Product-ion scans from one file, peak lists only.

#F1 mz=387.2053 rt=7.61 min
[170.0570,100%] [250.1230,96%] [123.9908,53%] [228.0954,52%] [172.0806,43%] [350.4317,38%] [251.1276,24%] [353.1758,23%] [161.0567,23%] [158.0409,19%] [160.0798,18%] [281.0894,17%] [327.2062,16%]

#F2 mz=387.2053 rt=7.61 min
[160.0747,100%] [326.1515,19%] [107.0488,19%] [190.1125,15%] [121.1001,10%] [111.0805,10%] [197.0934,9%] [314.9123,7%] [226.1141,6%]

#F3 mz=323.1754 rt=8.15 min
[323.1759,100%]

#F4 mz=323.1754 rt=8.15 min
[305.1675,100%] [323.1754,86%] [130.0630,82%] [110.0952,64%] [225.1402,47%] [196.1045,46%] [221.1000,42%] [280.1927,41%] [277.1383,33%] [295.1856,31%] [209.1163,29%] [222.1296,28%] [180.0786,27%] [197.1072,24%] [136.1092,24%] [255.2222,22%] [183.0953,20%] [294.1439,20%] [251.1572,19%] [121.0881,18%] [249.1222,17%] [250.1652,16%] [251.1844,16%] [144.0816,14%] [168.0808,14%] [122.0925,14%] [254.1693,13%] [138.0884,13%] [235.1261,13%] [278.1615,11%] [308.1794,10%] [164.1329,10%] [305.7021,10%] [279.1720,10%] [194.0904,9%] [238.1503,9%]

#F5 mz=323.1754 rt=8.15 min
[323.1754,100%] [144.0767,61%] [305.1571,55%] [306.1665,53%] [156.0832,47%] [168.0800,42%] [279.1775,37%] [169.0850,37%] [144.0510,35%] [184.0786,33%] [309.1534,29%] [252.1586,29%] [206.0935,27%] [278.1306,26%] [135.0985,23%] [180.0808,22%] [202.0352,20%] [129.0711,20%] [110.0967,19%] [171.0843,17%] [220.1082,17%] [236.1452,15%] [194.0918,14%] [263.1446,14%] [264.1568,13%] [124.1090,13%] [225.1425,13%] [223.1340,11%] [136.1030,9%] [279.8520,9%] [158.1044,8%] [184.1308,8%] [255.1304,7%] [238.7961,7%] [202.0801,6%] [214.2161,6%]

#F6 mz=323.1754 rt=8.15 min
[323.1752,100%] [305.1671,62%] [306.1630,59%] [146.0929,34%] [134.0950,34%] [196.1141,31%] [167.0806,27%] [122.0978,24%] [223.1115,18%] [220.1145,17%] [235.1263,16%] [205.0797,15%] [168.0592,15%] [130.0616,14%] [279.1819,13%] [221.0879,12%] [198.9597,12%] [157.0882,12%] [288.1642,11%] [249.1319,11%] [225.1379,10%] [115.0535,10%] [306.0461,9%] [136.1135,9%] [186.1488,8%] [234.1192,8%] [167.1162,8%] [146.1337,7%] [236.1033,6%] [197.1096,6%] [263.1541,6%] [182.0954,5%] [252.1573,4%] [259.1198,4%]

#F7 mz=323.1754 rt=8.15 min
[136.1113,100%] [152.1044,79%] [198.0950,76%] [221.1042,61%] [235.1248,61%] [195.0811,58%] [158.0952,52%] [168.0820,39%] [110.0970,37%] [182.0973,32%] [157.0810,31%] [281.1539,28%] [130.0622,26%] [280.1306,25%] [305.1556,16%] [265.0626,15%] [264.1679,14%] [132.0786,13%] [213.0893,12%] [198.1338,12%] [129.0657,9%] [238.1209,8%] [152.1652,8%]

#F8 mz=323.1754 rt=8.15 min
[305.1719,100%] [207.0878,71%] [210.1216,67%] [129.0699,44%] [223.1104,43%] [234.1242,41%] [145.0556,36%] [191.0700,30%] [280.1824,25%] [186.1239,24%] [144.0724,19%] [197.1004,19%] [180.0792,18%] [220.1060,17%] [250.1342,16%] [196.1092,14%] [281.1445,14%] [156.0820,12%] [263.1538,12%] [251.1304,11%] [112.1139,8%] [306.1547,7%] [279.1884,6%]

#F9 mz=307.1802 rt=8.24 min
[307.1801,100%] [305.1744,3%]

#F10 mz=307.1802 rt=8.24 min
[307.1761,100%] [129.0659,27%] [156.0835,16%] [197.1111,12%] [121.0826,11%] [204.0719,11%] [236.1074,10%] [220.1105,8%] [144.0826,8%] [225.1426,8%] [277.1265,7%] [143.0720,6%] [251.1492,6%] [224.1262,5%] [208.0932,5%] [198.0802,5%] [224.7435,4%] [225.8362,3%] [146.1192,3%] [211.0860,3%] [170.0913,3%] [180.0810,2%] [194.0917,2%] [197.1663,2%]

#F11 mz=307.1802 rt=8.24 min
[307.1794,100%] [224.1308,72%] [156.0817,51%] [110.0921,33%] [197.1083,31%] [198.0875,31%] [168.0791,22%] [223.1187,20%] [195.0929,19%] [209.0931,17%] [207.0975,16%] [135.0933,15%] [119.0848,14%] [265.1632,14%] [225.1361,14%] [134.0978,11%] [227.1351,11%] [107.0629,9%] [226.1325,9%] [144.0797,8%] [229.1014,8%] [196.0619,7%] [167.0746,6%] [162.1401,5%]

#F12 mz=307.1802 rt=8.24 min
[307.1771,100%] [122.0977,50%] [224.1275,41%] [168.1299,36%] [225.1331,28%] [156.0826,24%] [170.0813,24%] [220.0809,23%] [110.0912,23%] [226.1445,23%] [144.0921,18%] [168.0779,14%] [183.1070,13%] [210.0908,13%] [196.1010,12%] [171.0869,11%] [226.1757,9%] [206.0914,9%] [236.1206,8%] [209.1152,7%] [225.7417,6%] [148.0363,5%]

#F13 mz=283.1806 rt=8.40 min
[283.1801,100%]

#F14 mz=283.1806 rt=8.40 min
[283.1819,100%] [110.0915,45%] [124.1124,32%] [160.0719,26%] [103.0693,21%] [226.1188,20%] [185.0793,20%] [152.1320,17%] [222.1292,16%] [123.0968,14%] [120.0349,12%] [254.1574,11%] [212.1037,10%] [138.1287,10%] [120.0798,10%] [220.8928,10%] [206.0794,8%] [147.0649,8%] [211.0935,7%] [203.0567,7%] [265.1685,7%] [208.1098,7%] [137.1137,7%] [184.1061,6%] [183.0655,4%] [223.1350,4%] [122.0903,4%] [172.0832,3%]

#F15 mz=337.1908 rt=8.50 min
[337.1907,100%]

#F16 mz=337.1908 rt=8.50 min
[305.1649,100%] [306.1727,48%] [234.1218,33%] [337.1891,32%] [251.1649,32%] [124.1030,31%] [198.0921,24%] [262.1137,23%] [144.0772,22%] [307.1765,21%] [273.1224,21%] [222.1096,19%] [134.0901,16%] [249.1387,16%] [233.1050,15%] [182.0901,14%] [137.1131,14%] [264.1565,13%] [227.1127,13%] [300.1650,13%] [120.0808,12%] [206.0946,12%] [186.1261,12%] [270.1252,10%] [252.1561,10%] [219.1008,10%] [235.1217,10%] [136.1081,9%] [251.8286,9%] [195.0954,9%] [142.0639,9%] [159.0591,8%] [135.1047,8%] [236.1352,8%] [305.2495,7%] [205.9621,7%]

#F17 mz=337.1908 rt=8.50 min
[305.1662,100%] [251.1545,31%] [223.1247,30%] [122.0967,27%] [263.1477,20%] [208.1106,18%] [196.0754,18%] [148.1128,16%] [234.1343,14%] [252.1631,14%] [249.1348,13%] [194.0549,12%] [306.1666,11%] [135.0932,10%] [147.1011,9%] [136.1145,9%] [306.2236,9%] [222.1153,8%] [169.0863,8%] [250.1480,8%] [220.0938,7%] [277.1634,6%] [130.0597,6%] [307.1695,5%] [160.0654,5%] [172.0763,5%] [180.1082,5%] [287.1588,4%] [309.1606,4%] [195.1067,4%] [134.0934,4%] [118.0640,3%] [279.9969,3%] [319.1783,3%] [305.2729,3%]

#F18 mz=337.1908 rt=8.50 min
[305.1624,100%] [306.1651,18%] [134.0953,15%] [180.0834,14%] [250.1414,12%] [122.0983,12%] [279.1776,11%] [168.0769,11%] [110.0984,10%] [146.0979,9%] [264.1658,9%] [276.1587,8%] [130.0623,7%] [260.1225,6%] [252.8717,6%] [200.0999,6%] [307.1579,5%] [309.1561,5%] [140.1378,5%] [188.1021,5%] [191.0694,5%] [184.0704,4%] [274.1111,4%] [180.1203,4%] [245.1227,4%] [260.0671,3%] [263.1513,3%] [287.1479,3%] [221.1159,3%] [234.1782,2%]

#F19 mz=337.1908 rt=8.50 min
[305.1626,100%] [251.1568,38%] [134.0952,31%] [337.1954,29%] [263.1583,29%] [260.1064,27%] [306.1709,23%] [202.0846,22%] [219.0904,20%] [278.1642,19%] [294.1375,17%] [146.0959,17%] [194.0958,15%] [250.0927,14%] [289.1464,13%] [220.1137,13%] [170.0558,12%] [277.1218,11%] [196.0647,10%] [208.0712,9%] [182.0792,8%] [279.1299,8%] [156.0717,8%] [306.3791,8%] [136.1096,8%] [251.2027,8%] [305.3193,8%] [252.1619,7%] [235.1212,7%] [118.0643,7%] [250.1408,6%] [260.1525,6%] [122.1000,6%] [307.3543,5%] [307.2140,5%] [238.1370,4%]

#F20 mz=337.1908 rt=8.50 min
[305.1630,100%] [306.1659,45%] [130.0654,30%] [169.0706,29%] [117.0664,20%] [129.0644,18%] [260.1284,17%] [112.1112,15%] [263.1564,14%] [132.0750,13%] [168.0783,13%] [221.1080,13%] [308.1651,12%] [142.0650,12%] [146.1038,11%] [277.1685,11%] [219.1076,11%] [322.1723,10%] [143.0575,9%] [317.1804,9%] [277.1130,8%] [244.1016,7%] [254.1333,7%] [234.1185,7%] [148.1060,7%] [204.0759,7%] [122.0945,5%] [118.0620,5%] [249.1282,5%] [210.0885,5%] [207.1144,5%] [307.8025,3%] [310.1573,3%] [167.8077,3%] [250.2103,3%] [251.1583,3%]

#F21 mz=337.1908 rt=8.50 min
[305.1607,100%] [337.1934,43%] [123.1039,29%] [106.0656,27%] [122.0955,20%] [158.0931,18%] [249.1381,15%] [277.1334,14%] [227.0950,14%] [174.0874,14%] [216.1049,13%] [160.0738,11%] [235.1259,11%] [180.0773,11%] [198.1139,9%] [256.1302,9%] [306.1579,8%] [290.1339,6%] [158.1274,6%] [144.0858,6%] [220.1036,5%] [294.1412,5%] [295.1329,5%] [123.1417,4%] [251.1576,4%] [305.3132,4%] [306.6916,4%] [205.0801,3%]

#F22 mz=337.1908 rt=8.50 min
[305.1593,100%] [263.1540,46%] [306.1710,42%] [160.0711,40%] [122.0986,38%] [337.1917,36%] [234.1272,34%] [251.1589,29%] [264.1517,25%] [222.1114,22%] [235.1162,21%] [205.0875,19%] [129.0726,18%] [196.0711,17%] [276.1266,16%] [169.0733,16%] [206.0806,13%] [277.1246,12%] [234.0926,12%] [277.1614,11%] [192.0726,10%] [179.0984,9%] [197.1029,9%] [294.1336,8%] [224.1366,7%] [309.1537,7%] [305.8715,6%] [252.0662,6%] [276.1663,5%] [233.0981,5%] [221.1162,4%] [304.1637,4%]

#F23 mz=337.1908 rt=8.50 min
[305.1656,100%] [263.1453,32%] [306.1633,30%] [176.0979,27%] [204.0788,24%] [102.0410,20%] [159.1002,20%] [135.1010,19%] [251.1518,19%] [146.0956,15%] [240.0886,13%] [266.1152,12%] [267.1440,12%] [142.0618,11%] [234.1162,10%] [134.0867,10%] [180.0980,10%] [167.0790,10%] [220.1123,9%] [120.0759,7%] [252.1022,6%] [232.1148,5%] [182.0889,5%] [239.1115,5%] [307.3394,4%] [322.1978,4%] [246.0793,3%] [305.2948,3%] [249.1383,3%] [307.0575,3%]

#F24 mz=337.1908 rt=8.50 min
[305.1623,100%] [148.0751,47%] [337.1899,36%] [234.1150,27%] [277.1271,25%] [306.1564,19%] [148.1121,19%] [248.1303,18%] [222.1134,17%] [182.0797,16%] [250.1423,16%] [277.1736,16%] [196.0749,15%] [246.1184,12%] [236.1422,11%] [233.0927,9%] [263.1054,8%] [251.1068,8%] [219.0977,8%] [184.0807,7%] [251.1483,6%] [148.1571,6%] [266.1095,5%] [109.9426,4%]

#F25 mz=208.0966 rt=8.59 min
[190.0840,100%] [130.0624,64%] [158.0592,55%] [208.0955,53%] [131.0690,31%] [193.0824,20%] [192.0842,17%] [191.0843,12%] [155.0311,10%] [115.0605,6%] [133.0480,5%] [191.8563,4%]

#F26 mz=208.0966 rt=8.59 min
[190.0817,100%] [130.0599,60%] [208.0966,60%] [131.0822,37%] [103.0575,35%] [178.0753,35%] [133.0991,34%] [175.0610,31%] [167.0863,29%] [191.0763,22%] [163.0715,22%] [179.0872,20%] [146.0591,15%] [159.0510,13%] [158.0687,7%] [128.0518,6%]

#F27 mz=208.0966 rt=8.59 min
[102.1282,100%] [103.1312,8%] [141.1040,3%] [208.0965,2%]

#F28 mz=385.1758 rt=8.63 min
[385.1755,100%]

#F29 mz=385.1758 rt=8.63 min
[132.0403,100%] [160.0727,48%] [248.0889,44%] [164.0733,29%] [122.0595,29%] [133.0798,29%] [142.0586,27%] [188.0655,22%] [189.0931,22%] [124.0711,21%] [132.0748,21%] [199.0834,20%] [238.1206,17%] [293.1632,15%] [158.0572,14%] [292.1558,13%] [160.0362,12%] [130.0639,11%] [174.0911,11%] [146.0533,10%] [109.0610,8%] [278.0973,8%] [105.0690,7%] [369.1769,7%] [140.0482,7%] [131.0681,7%] [160.1125,6%] [165.0669,6%] [269.1594,5%] [176.1027,5%] [132.1439,4%] [302.1079,4%] [152.1018,4%] [133.0423,3%] [367.7662,3%] [170.0667,3%]

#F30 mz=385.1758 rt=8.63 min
[132.0424,100%] [204.0778,57%] [160.0745,39%] [146.0605,31%] [164.0673,30%] [161.0730,29%] [307.1422,28%] [293.1707,22%] [174.0471,22%] [133.0463,21%] [221.0819,21%] [122.0573,19%] [108.0856,19%] [185.0851,18%] [186.0658,16%] [117.0592,16%] [196.1010,15%] [175.0806,15%] [131.0715,14%] [351.2037,14%] [188.0704,13%] [177.1366,13%] [326.1471,13%] [211.1032,13%] [110.0565,12%] [143.0749,12%] [214.0625,12%] [118.0670,11%] [224.1136,11%] [158.1174,10%] [144.0865,9%] [147.0642,9%] [158.0685,8%] [144.8544,7%] [111.0777,7%] [204.1306,7%]

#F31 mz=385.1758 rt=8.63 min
[132.0440,100%] [160.0740,61%] [164.0706,24%] [144.0795,22%] [189.0701,18%] [338.1577,18%] [385.1765,15%] [192.0831,15%] [140.0992,14%] [158.0579,14%] [199.0586,12%] [123.0473,12%] [130.0619,11%] [127.0541,11%] [341.1902,11%] [161.0793,10%] [337.1478,10%] [111.0814,9%] [133.0510,9%] [292.1562,9%] [355.1971,8%] [115.0488,8%] [165.0689,8%] [157.0761,8%] [272.0911,8%] [122.0627,8%] [249.0805,7%] [174.0550,5%] [228.1193,5%] [138.0835,5%] [368.1533,5%] [247.0927,4%] [350.1831,4%] [360.1046,3%] [236.1254,3%] [160.1693,3%]

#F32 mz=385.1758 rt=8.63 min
[132.0451,100%] [132.0753,41%] [160.0718,40%] [128.0631,39%] [190.0842,30%] [146.0602,28%] [385.1711,20%] [164.0663,19%] [184.0723,17%] [187.0632,14%] [236.0967,14%] [223.0908,13%] [205.0858,12%] [225.1184,10%] [367.2058,10%] [272.1299,9%] [323.1693,9%] [130.0550,8%] [155.0789,7%] [133.0602,7%] [299.1327,6%] [251.1139,6%] [132.1216,6%] [105.0631,5%] [125.0935,5%] [118.0650,5%] [190.1330,5%] [160.1278,4%] [188.0690,4%] [218.2068,3%] [122.0622,3%] [285.2148,3%] [223.1379,3%] [174.0605,3%] [299.1717,3%] [184.1088,3%]

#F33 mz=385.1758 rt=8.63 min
[132.0460,100%] [160.0739,45%] [164.0694,31%] [142.0654,22%] [118.0667,20%] [211.0872,16%] [188.0677,16%] [122.0556,10%] [135.0975,10%] [369.1851,10%] [252.0000,10%] [367.1433,10%] [168.1180,10%] [204.0748,10%] [158.0588,9%] [314.1636,8%] [170.0563,8%] [192.0663,8%] [370.1983,7%] [311.1262,7%] [136.1073,7%] [385.1714,6%] [163.0891,6%] [130.0627,6%] [231.0823,5%] [158.0944,4%] [121.9840,4%] [202.0990,4%] [148.0370,3%] [150.0906,3%] [210.0857,3%] [174.0881,3%] [370.2730,3%] [248.0840,2%] [159.8227,2%] [270.8073,2%]

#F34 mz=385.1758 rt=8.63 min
[160.0772,100%] [132.0421,63%] [164.0689,44%] [160.0398,27%] [144.0818,19%] [150.0896,18%] [159.0530,16%] [221.0854,16%] [174.0532,15%] [174.0854,14%] [192.0894,13%] [142.0688,12%] [236.1112,12%] [220.0873,12%] [184.0742,11%] [210.1328,11%] [105.0699,11%] [172.0708,11%] [204.0756,10%] [146.0532,10%] [152.1085,9%] [129.0554,8%] [266.1195,7%] [122.0558,7%] [132.1290,7%] [200.1042,6%] [237.0954,6%] [109.0587,5%] [367.1548,4%] [368.8306,4%] [170.0603,4%] [174.1202,4%] [146.0995,4%] [237.1210,4%] [163.9278,4%] [189.9626,4%]

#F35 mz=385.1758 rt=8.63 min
[132.0452,100%] [159.0665,49%] [160.0752,42%] [164.0692,28%] [133.0471,28%] [188.0700,24%] [158.0579,23%] [234.0738,22%] [278.1400,19%] [128.0564,16%] [147.0643,13%] [168.0800,11%] [385.1706,10%] [142.0623,10%] [171.0662,8%] [109.0830,8%] [202.0829,7%] [230.0735,7%] [215.0930,7%] [246.7835,6%] [238.8692,6%] [164.8392,5%] [345.1127,5%] [122.0564,5%] [252.1291,4%] [119.0053,4%] [132.1043,4%] [252.1566,3%] [161.0728,3%] [159.1821,3%] [103.0509,3%] [132.1518,3%]

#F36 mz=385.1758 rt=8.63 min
[132.0424,100%] [160.0731,58%] [111.0763,31%] [133.0809,27%] [132.0730,25%] [135.1035,25%] [192.0671,25%] [143.0632,25%] [170.0618,22%] [174.0795,22%] [142.0628,21%] [188.0696,18%] [189.0708,16%] [327.0740,16%] [164.0694,16%] [368.1513,16%] [186.0884,16%] [210.0943,14%] [344.1582,14%] [385.1710,11%] [234.0881,11%] [148.0700,11%] [301.7403,11%] [344.1965,10%] [177.0670,10%] [139.0768,8%] [229.1019,7%] [122.0560,7%] [215.0587,7%] [283.1284,6%] [144.0764,6%] [369.0149,6%] [230.0546,6%] [138.0882,5%] [213.0852,4%] [210.2526,4%]

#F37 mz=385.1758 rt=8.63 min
[132.0419,100%] [144.0772,88%] [164.0674,54%] [385.1716,40%] [142.0664,39%] [160.0744,31%] [143.0611,29%] [186.0892,28%] [135.1011,28%] [152.0987,26%] [323.1086,23%] [158.0632,22%] [250.1480,22%] [133.0400,21%] [224.0997,20%] [172.0713,19%] [117.0702,18%] [104.0528,16%] [265.1002,16%] [219.0885,15%] [165.0773,15%] [130.0626,15%] [202.0875,14%] [293.0642,14%] [132.0829,14%] [268.0908,13%] [105.0591,13%] [146.0940,12%] [310.1552,10%] [237.1009,10%] [188.0688,10%] [142.1007,9%] [170.0546,9%] [115.0502,6%] [134.0889,5%] [131.0667,4%]

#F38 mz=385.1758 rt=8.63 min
[132.0434,100%] [164.0687,36%] [139.0904,33%] [160.0731,28%] [122.0575,24%] [143.0655,23%] [107.0056,20%] [118.0646,17%] [188.0640,16%] [190.0847,15%] [116.0459,13%] [142.0662,12%] [178.0923,11%] [147.0656,10%] [174.0522,9%] [270.1189,9%] [180.1023,8%] [146.0934,8%] [159.0594,7%] [267.1224,6%] [218.0786,6%] [248.0913,6%] [162.0608,5%] [158.0524,5%] [205.9331,4%] [216.0647,3%] [265.0827,3%] [121.0765,3%] [132.9553,3%] [246.0839,2%]

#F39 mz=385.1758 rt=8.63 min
[160.0752,100%] [170.0580,74%] [132.0412,67%] [176.0711,32%] [104.0477,29%] [164.0678,23%] [174.0486,21%] [122.0574,17%] [134.0941,15%] [190.0780,14%] [281.8608,14%] [204.0782,13%] [369.1837,12%] [118.0659,12%] [130.0598,11%] [146.0546,10%] [248.0856,8%] [200.0513,6%] [210.1261,6%] [131.9525,6%] [174.0911,6%] [308.0881,6%] [158.0592,5%] [118.0893,5%] [165.0737,5%] [282.1309,4%] [160.1421,4%] [217.1992,4%]

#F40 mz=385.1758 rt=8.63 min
[132.0442,100%] [132.0782,31%] [160.0723,22%] [188.0672,21%] [164.0664,20%] [385.1746,12%] [170.0612,12%] [144.0795,11%] [122.0398,10%] [105.0329,8%] [122.0621,7%] [186.0679,7%] [109.0617,5%] [133.0453,4%] [267.1445,4%] [165.1427,3%] [133.1212,2%]
